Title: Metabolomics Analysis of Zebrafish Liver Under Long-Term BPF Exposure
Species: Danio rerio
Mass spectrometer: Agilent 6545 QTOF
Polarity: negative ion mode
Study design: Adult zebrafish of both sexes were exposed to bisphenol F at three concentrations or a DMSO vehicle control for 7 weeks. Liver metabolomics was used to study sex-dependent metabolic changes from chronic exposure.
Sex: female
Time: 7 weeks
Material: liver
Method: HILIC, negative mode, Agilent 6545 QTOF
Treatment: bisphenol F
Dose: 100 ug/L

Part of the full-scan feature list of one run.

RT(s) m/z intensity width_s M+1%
483 766.0 3.3e2 5 -
484 358.9 3.3e2 5 -
487 143.9 3.5e2 6 -
492 742.1 2.7e2 4 -
492 85.0 2.5e2 12 -
498 143.1 2.8e2 10 -
503 163.0 3.9e2 6 -
506 175.0 3.1e2 12 -
508 77.0 3.5e2 78 -
510 166.1 2.6e2 10 -
511 101.1 3.2e2 10 -
512 306.1 3.4e2 11 -
514 115.1 3.9e2 40 -
522 154.9 2.7e2 5 -
545 292.8 3.2e2 4 -
547 222.9 3.6e2 8 -
547 115.1 3.1e2 20 -
547 123.9 2.6e2 17 -
548 184.9 3.7e2 5 -
551 140.9 3.4e2 5 -
573 97.0 2.9e2 19 -
578 191.0 3.7e2 25 -
578 143.1 2.5e2 11 -
583 154.9 3.3e2 45 -
583 293.2 2.7e2 5 -
584 157.1 3.2e2 18 -
588 123.9 2.8e2 10 -
594 97.0 3.4e2 12 -
609 145.0 2.7e2 8 -
610 238.9 3.6e2 6 -
614 97.0 3.1e2 6 -
614 560.9 3.0e2 53 -
619 97.0 3.1e2 9 -
629 115.1 2.8e2 23 -
640 107.9 2.5e2 9 -
641 293.2 3.3e2 118 -
659 89.0 2.6e2 9 -
662 107.9 2.7e2 9 -
676 157.1 2.9e2 12 -
677 560.9 2.7e2 38 -
